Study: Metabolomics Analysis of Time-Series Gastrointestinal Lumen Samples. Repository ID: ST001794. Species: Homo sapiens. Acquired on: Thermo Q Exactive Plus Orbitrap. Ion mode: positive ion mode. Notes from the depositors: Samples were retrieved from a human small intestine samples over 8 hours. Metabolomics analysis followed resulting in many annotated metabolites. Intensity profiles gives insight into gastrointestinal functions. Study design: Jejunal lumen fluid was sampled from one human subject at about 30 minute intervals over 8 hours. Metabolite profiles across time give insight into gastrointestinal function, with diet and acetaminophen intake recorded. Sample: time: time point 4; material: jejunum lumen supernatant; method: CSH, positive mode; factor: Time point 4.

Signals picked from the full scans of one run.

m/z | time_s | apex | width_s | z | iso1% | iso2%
220.1681 | 763 | 1.4e5 | 9 | - | - | -
156.0427 | 763 | 1.2e5 | 6 | - | - | -
146.1657 | 763 | 1.1e5 | 2 | - | - | -
128.9539 | 763 | 6.8e5 | 2 | - | - | -
264.9294 | 763 | 4.2e5 | 2 | - | - | -
468.8921 | 763 | 3.4e5 | 2 | - | - | -
400.9047 | 763 | 3.2e5 | 2 | - | - | -
536.8800 | 763 | 2.5e5 | 3 | - | - | -
332.9171 | 763 | 2.3e5 | 2 | - | - | -
740.8438 | 763 | 2.3e5 | 2 | - | - | -
876.8174 | 763 | 1.1e5 | 2 | - | - | -
166.1596 | 763 | 1.0e5 | 3 | - | - | -
172.2065 | 764 | 4.9e5 | 2 | - | - | -
672.8556 | 764 | 3.2e5 | 3 | - | - | -
258.1507 | 764 | 2.1e5 | 9 | - | - | -
838.8422 | 764 | 4.5e5 | 2 | - | - | -
854.8304 | 764 | 1.8e5 | 4 | - | - | -
609.8821 | 764 | 1.2e5 | 2 | - | - | -
472.9037 | 765 | 7.7e5 | 4 | 1 | 6 | -
744.8548 | 765 | 3.9e5 | 4 | - | - | -
676.8664 | 765 | 3.7e5 | 4 | - | - | -
786.8421 | 765 | 2.3e5 | 2 | - | - | -
692.8384 | 765 | 1.8e5 | 3 | - | - | -
880.8320 | 765 | 1.7e5 | 3 | - | - | -
214.0351 | 765 | 6.7e5 | 5 | - | - | -
214.1504 | 765 | 5.6e5 | 5 | - | - | -
186.2224 | 765 | 1.9e5 | 3 | - | - | -
598.8504 | 765 | 1.3e5 | 5 | - | - | -
718.8534 | 765 | 1.3e5 | 4 | - | - | -
198.1774 | 766 | 2.7e5 | 5 | - | - | -
602.8623 | 766 | 1.5e5 | 12 | - | - | -
670.8500 | 766 | 1.2e5 | 6 | 1 | 34 | -
780.8257 | 766 | 1.1e5 | 2 | - | - | -
534.8747 | 767 | 2.4e5 | 11 | - | - | -
712.8370 | 767 | 1.3e5 | 2 | - | - | -
135.1020 | 767 | 7.0e5 | 7 | - | - | -
214.0644 | 767 | 1.4e5 | 7 | - | - | -
466.8870 | 768 | 2.1e5 | 14 | - | - | -
164.9211 | 768 | 1.4e5 | 6 | - | - | -
158.0350 | 768 | 1.2e5 | 8 | - | - | -
142.0043 | 770 | 3.0e5 | 5 | - | - | -
492.8858 | 771 | 1.5e5 | 14 | - | - | -
135.1021 | 772 | 4.8e5 | 5 | - | - | -
304.8957 | 772 | 1.4e5 | 9 | - | - | -
124.0873 | 772 | 1.1e5 | 5 | - | - | -
214.1163 | 772 | 1.3e5 | 4 | - | - | -
214.1494 | 772 | 5.5e5 | 5 | 1 | 11 | -
214.0298 | 772 | 3.2e5 | 1 | - | - | -
214.0679 | 773 | 1.1e5 | 6 | - | - | -
214.1450 | 773 | 3.8e5 | 7 | - | - | -
414.8700 | 774 | 1.3e5 | 6 | - | - | -
198.1774 | 774 | 2.3e5 | 5 | - | - | -
146.9809 | 775 | 1.8e5 | 11 | - | - | -
135.1021 | 776 | 5.4e5 | 3 | - | - | -
213.2290 | 777 | 1.2e5 | 3 | - | - | -
